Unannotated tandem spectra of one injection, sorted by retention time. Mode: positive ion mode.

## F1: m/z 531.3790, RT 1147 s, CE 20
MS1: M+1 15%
{46.064, 123}
{47.066, 41}
{83.902, 16}
{122.151, 16}
{144.015, 16}
{191.945, 16}
{227.196, 48}
{239.800, 16}
{285.780, 16}
{287.731, 16}
{291.755, 16}
{341.150, 81}
{348.983, 16}
{349.183, 98}
{451.698, 55}
{464.380, 59}
{529.593, 20}
{531.378, 1000}

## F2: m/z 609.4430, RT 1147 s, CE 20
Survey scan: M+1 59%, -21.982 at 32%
{91.915, 39}
{133.083, 172}
{149.939, 39}
{156.098, 39}
{165.925, 39}
{230.113, 39}
{267.949, 39}
{282.284, 99}
{309.162, 249}
{316.059, 39}
{341.210, 193}
{342.207, 133}
{425.394, 69}
{472.106, 43}
{509.089, 43}
{607.403, 86}
{607.519, 206}
{609.442, 1000}

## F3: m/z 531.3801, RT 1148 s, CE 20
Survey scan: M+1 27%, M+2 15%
{42.992, 16}
{133.089, 16}
{153.176, 16}
{167.069, 49}
{195.119, 55}
{203.834, 16}
{206.802, 16}
{223.206, 16}
{288.986, 16}
{303.966, 16}
{359.201, 69}
{424.859, 16}
{425.303, 36}
{439.361, 16}
{471.564, 18}
{488.358, 36}
{513.489, 16}
{531.378, 1000}

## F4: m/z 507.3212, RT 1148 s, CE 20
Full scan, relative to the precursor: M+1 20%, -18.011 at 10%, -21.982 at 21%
{46.064, 403}
{70.939, 41}
{77.101, 41}
{92.932, 41}
{139.168, 41}
{191.823, 41}
{198.785, 41}
{242.171, 177}
{264.010, 45}
{277.307, 41}
{283.051, 172}
{288.265, 41}
{337.819, 41}
{347.232, 41}
{389.849, 41}
{397.032, 41}
{422.216, 149}
{507.321, 1000}

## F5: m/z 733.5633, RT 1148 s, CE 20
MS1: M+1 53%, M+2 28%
{130.159, 139}
{179.101, 110}
{184.124, 184}
{205.191, 159}
{263.194, 125}
{341.016, 94}
{363.206, 91}
{365.226, 530}
{365.252, 68}
{366.228, 210}
{366.244, 79}
{369.347, 116}
{464.380, 91}
{645.375, 82}
{674.515, 62}
{731.512, 102}
{731.576, 139}
{733.560, 1000}

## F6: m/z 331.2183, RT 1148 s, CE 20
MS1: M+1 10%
{57.067, 1000}
{58.064, 644}
{76.100, 123}
{91.105, 123}
{183.114, 260}
{202.095, 589}
{204.229, 123}
{209.851, 123}
{218.091, 123}
{219.960, 507}
{241.265, 589}
{247.817, 123}
{253.043, 521}
{286.150, 301}

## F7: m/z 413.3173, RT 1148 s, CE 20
{49.952, 49}
{57.068, 326}
{60.988, 234}
{85.945, 49}
{116.050, 250}
{129.878, 49}
{140.817, 54}
{142.936, 565}
{142.957, 223}
{147.034, 49}
{159.018, 49}
{161.018, 49}
{166.093, 49}
{184.203, 266}
{227.123, 402}
{324.311, 136}
{370.350, 212}
{413.318, 1000}

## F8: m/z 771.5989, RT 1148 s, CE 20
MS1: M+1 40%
{146.980, 354}
{195.104, 291}
{203.068, 205}
{214.184, 236}
{333.200, 725}
{334.264, 220}
{375.244, 181}
{405.217, 236}
{465.237, 181}
{515.363, 417}
{662.172, 331}
{689.575, 205}
{701.547, 213}
{704.560, 205}
{759.566, 465}
{760.557, 268}
{769.577, 685}
{771.609, 1000}

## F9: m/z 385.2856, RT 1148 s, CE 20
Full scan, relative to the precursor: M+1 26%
{55.052, 174}
{89.970, 36}
{113.128, 53}
{114.025, 36}
{165.877, 36}
{194.229, 36}
{197.820, 36}
{198.905, 36}
{228.133, 178}
{278.324, 36}
{338.338, 206}
{385.285, 1000}

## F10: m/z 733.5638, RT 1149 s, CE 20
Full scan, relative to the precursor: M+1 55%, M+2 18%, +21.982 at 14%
{136.044, 255}
{184.070, 144}
{211.092, 134}
{252.832, 107}
{293.156, 120}
{310.276, 204}
{365.225, 759}
{366.226, 171}
{367.202, 264}
{370.349, 139}
{425.316, 171}
{477.235, 93}
{551.492, 111}
{665.603, 88}
{690.547, 107}
{731.512, 120}
{731.726, 116}
{733.565, 1000}

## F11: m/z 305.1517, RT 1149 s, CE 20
{49.008, 28}
{58.064, 135}
{58.326, 28}
{76.289, 28}
{76.470, 28}
{76.949, 28}
{81.405, 28}
{84.238, 28}
{114.654, 28}
{118.198, 28}
{121.779, 28}
{144.100, 28}
{153.583, 28}
{193.199, 28}
{196.100, 28}
{198.768, 28}
{212.233, 369}
{305.151, 1000}

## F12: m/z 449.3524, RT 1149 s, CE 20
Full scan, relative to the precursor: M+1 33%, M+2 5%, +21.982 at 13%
{97.090, 69}
{171.995, 69}
{196.911, 69}
{254.746, 69}
{272.242, 69}
{285.709, 69}
{320.799, 69}
{351.233, 69}
{354.945, 69}
{380.356, 137}
{429.993, 69}
{433.216, 69}
{449.357, 1000}

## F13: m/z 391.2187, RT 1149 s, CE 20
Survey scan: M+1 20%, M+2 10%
{72.930, 120}
{74.010, 120}
{124.085, 120}
{149.021, 1000}
{150.934, 120}
{190.224, 120}
{249.033, 413}
{276.021, 120}
{328.285, 667}
{372.200, 400}
{376.046, 120}

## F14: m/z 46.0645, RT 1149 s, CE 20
{45.461, 1000}

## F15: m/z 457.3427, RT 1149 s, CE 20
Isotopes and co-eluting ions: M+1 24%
{84.069, 34}
{84.090, 34}
{132.843, 34}
{136.873, 34}
{155.925, 34}
{180.096, 34}
{184.237, 34}
{196.875, 34}
{212.849, 34}
{287.731, 34}
{301.980, 34}
{345.211, 76}
{360.370, 34}
{361.343, 34}
{366.359, 34}
{407.009, 34}
{457.345, 1000}

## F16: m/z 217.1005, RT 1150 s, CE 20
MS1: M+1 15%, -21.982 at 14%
{70.930, 281}
{74.065, 281}
{78.003, 281}
{106.945, 281}
{126.023, 281}
{151.185, 281}
{159.149, 281}
{184.168, 281}
{198.763, 281}
{217.103, 1000}

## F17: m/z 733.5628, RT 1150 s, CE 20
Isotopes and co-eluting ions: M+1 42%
{40.954, 37}
{95.082, 241}
{184.070, 585}
{193.192, 133}
{249.103, 120}
{309.272, 166}
{313.087, 104}
{365.222, 647}
{365.248, 407}
{366.229, 224}
{367.235, 183}
{408.271, 108}
{464.387, 170}
{673.451, 145}
{731.509, 137}
{731.566, 58}
{731.606, 95}
{733.562, 1000}

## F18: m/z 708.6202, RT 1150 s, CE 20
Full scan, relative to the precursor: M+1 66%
{46.065, 1000}
{47.068, 117}
{109.097, 77}
{131.084, 79}
{205.194, 110}
{233.226, 58}
{265.265, 81}
{266.120, 71}
{277.211, 179}
{295.225, 73}
{297.225, 96}
{341.202, 75}
{369.345, 556}
{370.347, 73}
{431.151, 60}
{663.442, 69}
{706.558, 181}
{708.618, 140}

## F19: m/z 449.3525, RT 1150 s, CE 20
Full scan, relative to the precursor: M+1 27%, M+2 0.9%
{48.006, 54}
{74.944, 54}
{97.090, 54}
{101.917, 54}
{194.009, 283}
{196.003, 54}
{219.984, 54}
{224.266, 54}
{324.956, 54}
{449.353, 1000}

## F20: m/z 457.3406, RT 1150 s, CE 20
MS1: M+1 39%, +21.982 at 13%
{60.047, 107}
{60.080, 156}
{61.058, 20}
{102.071, 20}
{142.938, 127}
{153.034, 20}
{186.089, 20}
{196.100, 20}
{247.807, 20}
{258.141, 118}
{278.911, 20}
{315.174, 138}
{327.105, 20}
{328.678, 20}
{365.418, 20}
{400.141, 20}
{410.212, 116}
{457.346, 1000}

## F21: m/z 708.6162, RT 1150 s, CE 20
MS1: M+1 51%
{46.064, 1000}
{47.068, 52}
{69.069, 36}
{132.986, 59}
{229.191, 41}
{273.255, 44}
{277.210, 51}
{295.221, 232}
{296.221, 48}
{339.184, 47}
{341.199, 49}
{369.348, 219}
{370.351, 79}
{552.441, 60}
{663.443, 41}
{706.489, 63}
{706.563, 45}
{708.617, 189}

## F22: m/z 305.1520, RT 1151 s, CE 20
{49.129, 40}
{50.487, 40}
{64.001, 40}
{78.081, 40}
{78.691, 40}
{108.959, 40}
{126.769, 40}
{128.103, 242}
{147.608, 40}
{178.366, 40}
{203.146, 40}
{206.639, 40}
{265.429, 40}
{292.760, 40}
{305.151, 1000}

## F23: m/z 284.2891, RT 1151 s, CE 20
{42.042, 167}
{43.036, 63}
{43.055, 348}
{44.011, 164}
{46.063, 210}
{55.053, 204}
{57.067, 32}
{57.157, 32}
{60.050, 101}
{71.088, 118}
{73.047, 167}
{85.026, 135}
{149.130, 69}
{181.158, 86}
{240.230, 98}
{284.289, 1000}

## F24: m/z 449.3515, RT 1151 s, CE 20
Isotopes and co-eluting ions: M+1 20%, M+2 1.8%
{40.960, 105}
{101.969, 23}
{149.182, 23}
{155.925, 23}
{159.943, 23}
{191.192, 23}
{196.025, 23}
{212.075, 23}
{213.786, 23}
{279.213, 87}
{281.891, 23}
{329.699, 26}
{330.230, 23}
{389.750, 23}
{431.817, 23}
{449.354, 1000}

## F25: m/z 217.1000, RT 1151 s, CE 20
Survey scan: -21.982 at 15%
{41.948, 529}
{62.252, 529}
{69.200, 529}
{69.627, 529}
{71.786, 529}
{72.930, 529}
{84.185, 529}
{159.399, 529}
{206.513, 529}
{217.103, 1000}

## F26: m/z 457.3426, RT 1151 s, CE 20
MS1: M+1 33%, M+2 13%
{45.031, 82}
{46.070, 65}
{72.079, 79}
{95.041, 15}
{103.894, 15}
{134.065, 15}
{149.095, 92}
{159.971, 15}
{173.110, 15}
{203.058, 15}
{209.760, 15}
{215.185, 15}
{223.998, 15}
{262.319, 15}
{265.933, 49}
{279.214, 90}
{416.191, 62}
{457.344, 1000}

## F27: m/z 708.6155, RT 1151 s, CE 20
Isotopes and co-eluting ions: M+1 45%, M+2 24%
{46.064, 1000}
{147.114, 66}
{161.132, 55}
{172.114, 85}
{191.024, 94}
{220.213, 69}
{239.968, 61}
{243.211, 50}
{283.257, 55}
{295.220, 85}
{337.221, 87}
{341.202, 55}
{369.345, 269}
{370.347, 328}
{496.255, 49}
{505.234, 49}
{706.581, 118}
{708.619, 112}

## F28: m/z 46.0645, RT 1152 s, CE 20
{42.923, 1000}

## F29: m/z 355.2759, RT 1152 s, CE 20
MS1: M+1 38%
{46.064, 732}
{46.073, 1000}
{61.038, 982}
{203.069, 161}
{219.933, 161}
{223.899, 161}
{226.153, 161}
{258.161, 161}
{259.942, 161}
{268.181, 161}
{277.171, 161}
{294.187, 161}
{311.180, 375}
{311.960, 161}
{320.110, 161}

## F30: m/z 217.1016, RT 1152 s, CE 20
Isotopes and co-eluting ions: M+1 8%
{79.040, 170}
{84.957, 170}
{135.153, 170}
{137.058, 170}
{201.202, 1000}
{201.895, 170}
{213.092, 170}

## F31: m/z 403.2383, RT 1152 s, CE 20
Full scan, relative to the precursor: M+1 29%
{57.031, 126}
{59.041, 26}
{77.933, 26}
{91.006, 26}
{92.972, 26}
{122.963, 26}
{211.146, 29}
{214.167, 26}
{226.262, 26}
{246.917, 102}
{273.325, 26}
{297.274, 114}
{322.138, 64}
{339.897, 26}
{352.878, 26}
{360.319, 91}
{403.240, 1000}

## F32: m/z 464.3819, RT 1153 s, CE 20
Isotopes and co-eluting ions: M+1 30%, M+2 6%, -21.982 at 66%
{248.852, 12}
{264.265, 11}
{394.273, 10}
{464.382, 1000}

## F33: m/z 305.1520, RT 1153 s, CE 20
{49.405, 65}
{75.826, 58}
{90.958, 58}
{135.947, 58}
{158.935, 58}
{164.713, 58}
{173.062, 58}
{195.111, 58}
{196.871, 58}
{213.638, 58}
{226.203, 58}
{230.053, 65}
{254.698, 58}
{266.162, 58}
{269.599, 58}
{272.497, 58}
{273.827, 58}
{305.151, 1000}

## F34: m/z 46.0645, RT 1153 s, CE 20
{43.892, 1000}
{44.184, 1000}

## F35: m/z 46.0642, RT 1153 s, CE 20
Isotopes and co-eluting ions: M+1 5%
{45.871, 1000}

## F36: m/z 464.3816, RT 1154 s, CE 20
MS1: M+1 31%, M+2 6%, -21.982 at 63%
{46.063, 12}
{133.087, 9}
{213.161, 9}
{359.097, 9}
{373.420, 7}
{406.327, 7}
{435.187, 7}
{445.082, 7}
{462.114, 6}
{464.382, 1000}

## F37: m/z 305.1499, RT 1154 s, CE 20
{46.899, 50}
{58.064, 506}
{91.054, 194}
{95.083, 211}
{166.197, 50}
{212.237, 183}
{213.237, 261}
{224.186, 50}
{231.787, 50}
{259.132, 50}
{264.912, 50}
{274.196, 189}
{305.151, 1000}

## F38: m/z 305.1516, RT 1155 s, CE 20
{56.049, 158}
{58.063, 601}
{91.052, 521}
{92.054, 206}
{179.047, 29}
{212.231, 264}
{250.175, 138}
{305.152, 1000}

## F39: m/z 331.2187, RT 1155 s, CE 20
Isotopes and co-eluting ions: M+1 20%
{46.065, 455}
{65.051, 74}
{91.052, 124}
{97.053, 74}
{115.926, 74}
{151.947, 74}
{156.869, 74}
{159.109, 74}
{199.047, 74}
{212.024, 74}
{215.115, 397}
{234.193, 74}
{240.263, 1000}
{278.172, 74}
{282.704, 74}
{290.149, 240}
{308.240, 74}

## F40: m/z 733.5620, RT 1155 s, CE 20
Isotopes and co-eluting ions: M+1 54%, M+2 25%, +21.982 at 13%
{123.038, 190}
{128.141, 302}
{147.114, 234}
{175.029, 263}
{185.074, 195}
{269.166, 249}
{309.276, 210}
{351.207, 146}
{365.221, 1000}
{365.249, 117}
{366.227, 263}
{462.340, 176}
{466.388, 268}
{593.358, 190}
{627.414, 137}
{693.845, 151}
{731.589, 229}
{733.567, 995}

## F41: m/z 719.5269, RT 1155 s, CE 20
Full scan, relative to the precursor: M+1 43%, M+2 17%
{59.059, 257}
{147.118, 230}
{155.140, 198}
{291.189, 251}
{349.192, 685}
{349.229, 1000}
{351.208, 219}
{353.223, 198}
{370.353, 193}
{420.301, 107}
{589.451, 171}
{607.398, 177}
{631.459, 203}
{675.464, 241}
{717.508, 342}
{717.535, 476}
{717.562, 973}
{719.519, 770}

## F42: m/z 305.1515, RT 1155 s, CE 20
{40.040, 33}
{44.049, 220}
{46.064, 181}
{65.037, 101}
{91.053, 116}
{107.610, 33}
{108.631, 33}
{180.406, 36}
{219.172, 94}
{305.153, 1000}

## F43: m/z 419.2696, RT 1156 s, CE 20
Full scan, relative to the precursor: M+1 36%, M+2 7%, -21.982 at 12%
{44.025, 9}
{44.049, 20}
{44.996, 9}
{47.002, 9}
{155.065, 49}
{172.067, 57}
{173.118, 30}
{176.948, 9}
{200.896, 9}
{204.041, 25}
{211.800, 9}
{250.939, 9}
{263.134, 9}
{291.776, 9}
{293.145, 22}
{301.170, 9}
{309.837, 9}
{419.270, 1000}

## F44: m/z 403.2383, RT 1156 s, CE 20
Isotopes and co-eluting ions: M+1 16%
{71.034, 29}
{87.867, 29}
{87.997, 29}
{152.848, 29}
{188.908, 29}
{192.241, 29}
{217.203, 29}
{233.876, 29}
{245.157, 29}
{252.061, 29}
{273.764, 29}
{283.256, 77}
{308.129, 29}
{318.674, 29}
{331.076, 29}
{358.665, 29}
{396.236, 84}
{403.240, 1000}

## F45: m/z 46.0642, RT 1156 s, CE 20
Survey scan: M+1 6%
{44.084, 1000}

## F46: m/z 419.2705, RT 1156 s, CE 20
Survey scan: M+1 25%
{95.075, 34}
{98.945, 7}
{124.953, 7}
{127.886, 7}
{142.056, 34}
{146.084, 7}
{171.067, 26}
{177.055, 7}
{188.839, 7}
{207.957, 7}
{215.247, 7}
{247.857, 7}
{258.227, 7}
{300.060, 7}
{330.779, 7}
{346.038, 7}
{375.250, 16}
{419.270, 1000}

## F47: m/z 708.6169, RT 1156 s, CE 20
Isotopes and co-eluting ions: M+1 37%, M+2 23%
{42.009, 212}
{46.064, 1000}
{67.053, 196}
{81.069, 270}
{135.119, 122}
{161.128, 174}
{175.142, 122}
{193.155, 125}
{216.177, 199}
{228.202, 129}
{277.213, 466}
{295.222, 431}
{296.223, 138}
{345.148, 138}
{369.345, 878}
{663.441, 148}
{706.564, 212}
{708.617, 212}

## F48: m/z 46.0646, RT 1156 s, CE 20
{40.048, 1000}
{43.220, 1000}

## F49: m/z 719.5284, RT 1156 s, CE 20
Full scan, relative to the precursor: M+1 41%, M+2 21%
{57.070, 161}
{59.058, 401}
{60.084, 380}
{111.080, 372}
{263.119, 336}
{318.212, 292}
{335.219, 350}
{349.194, 766}
{349.229, 650}
{350.199, 248}
{351.203, 190}
{632.455, 467}
{647.484, 182}
{647.529, 197}
{671.498, 212}
{701.276, 234}
{717.516, 679}
{717.566, 1000}

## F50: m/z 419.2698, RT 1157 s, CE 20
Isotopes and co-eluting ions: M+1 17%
{55.053, 36}
{61.985, 27}
{132.166, 6}
{144.913, 6}
{174.134, 29}
{222.251, 6}
{231.024, 20}
{293.133, 33}
{296.892, 7}
{327.034, 6}
{330.342, 6}
{369.678, 6}
{373.292, 6}
{375.686, 6}
{419.270, 1000}

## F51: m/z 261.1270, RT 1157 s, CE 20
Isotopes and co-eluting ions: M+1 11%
{56.913, 26}
{72.998, 26}
{117.910, 26}
{177.804, 26}
{190.224, 26}
{200.200, 125}
{232.081, 26}
{234.848, 26}
{245.098, 26}
{261.126, 1000}

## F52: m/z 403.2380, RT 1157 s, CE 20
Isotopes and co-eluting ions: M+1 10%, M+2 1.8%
{43.055, 51}
{45.930, 23}
{57.067, 157}
{136.083, 23}
{160.858, 23}
{167.809, 23}
{203.065, 114}
{205.845, 23}
{219.229, 23}
{228.901, 81}
{242.854, 23}
{254.191, 23}
{261.261, 23}
{270.063, 23}
{277.773, 23}
{284.257, 63}
{307.186, 23}
{403.239, 1000}

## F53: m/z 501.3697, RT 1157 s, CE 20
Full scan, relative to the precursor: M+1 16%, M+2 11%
{57.952, 28}
{59.058, 259}
{68.080, 28}
{90.083, 31}
{91.054, 28}
{143.079, 28}
{177.109, 74}
{205.237, 28}
{220.157, 28}
{242.976, 28}
{255.099, 28}
{259.124, 108}
{263.762, 28}
{266.095, 28}
{270.730, 28}
{424.482, 96}
{438.373, 71}
{501.369, 1000}

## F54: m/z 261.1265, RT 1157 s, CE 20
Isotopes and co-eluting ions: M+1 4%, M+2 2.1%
{52.999, 79}
{97.105, 32}
{110.033, 32}
{115.072, 32}
{189.148, 32}
{209.992, 32}
{261.125, 1000}

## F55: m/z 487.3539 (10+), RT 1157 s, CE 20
{46.064, 1000}
{73.026, 123}
{73.044, 125}
{158.130, 150}
{176.143, 387}
{177.143, 112}
{203.123, 93}
{266.278, 147}
{315.172, 134}
{375.242, 101}
{424.393, 575}
{425.390, 556}
{427.395, 134}
{442.403, 529}
{443.405, 333}
{444.397, 109}
{487.353, 910}
{489.420, 120}

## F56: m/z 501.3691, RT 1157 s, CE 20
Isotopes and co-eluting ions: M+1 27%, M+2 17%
{45.031, 298}
{59.060, 263}
{59.894, 28}
{70.063, 185}
{76.897, 28}
{91.908, 28}
{124.865, 28}
{152.170, 28}
{153.860, 28}
{158.133, 116}
{202.132, 28}
{237.021, 28}
{240.019, 28}
{279.095, 28}
{378.240, 28}
{443.403, 147}
{491.742, 31}
{501.368, 1000}

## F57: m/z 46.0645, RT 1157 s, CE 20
{41.875, 1000}

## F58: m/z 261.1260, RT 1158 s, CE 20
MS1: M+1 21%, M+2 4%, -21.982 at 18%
{45.047, 58}
{46.008, 53}
{69.936, 53}
{116.847, 53}
{120.123, 53}
{149.101, 228}
{205.003, 193}
{234.097, 53}
{234.831, 64}
{261.127, 1000}

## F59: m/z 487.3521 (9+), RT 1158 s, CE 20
{43.054, 73}
{44.057, 135}
{46.065, 800}
{69.069, 140}
{158.135, 73}
{176.145, 82}
{355.291, 100}
{376.253, 64}
{424.391, 887}
{425.395, 667}
{426.391, 217}
{442.396, 102}
{443.401, 246}
{481.445, 89}
{487.354, 1000}
{489.328, 137}
{489.361, 47}
{490.381, 60}

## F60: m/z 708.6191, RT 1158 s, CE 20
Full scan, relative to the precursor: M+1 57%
{46.064, 1000}
{119.085, 60}
{161.128, 72}
{174.133, 52}
{175.152, 45}
{201.157, 48}
{246.232, 53}
{249.215, 46}
{277.211, 90}
{295.221, 45}
{296.229, 45}
{337.240, 38}
{341.199, 59}
{369.346, 324}
{369.370, 60}
{607.379, 46}
{704.918, 51}
{706.572, 63}

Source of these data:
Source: Homo sapiens
Instrument: Bruker TIMS tof MS
Study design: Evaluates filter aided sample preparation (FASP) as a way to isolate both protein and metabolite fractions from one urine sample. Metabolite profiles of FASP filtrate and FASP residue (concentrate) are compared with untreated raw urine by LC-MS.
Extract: untreated raw urine
Material: urine
This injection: factor: Metabolite peak Area; chromatography: Reversed phase; Bruker Intensity Solo 1.8 C18-2 (2.1 × 100 mm 1.8 μm 90 Å); sample source: Urine
Dataset: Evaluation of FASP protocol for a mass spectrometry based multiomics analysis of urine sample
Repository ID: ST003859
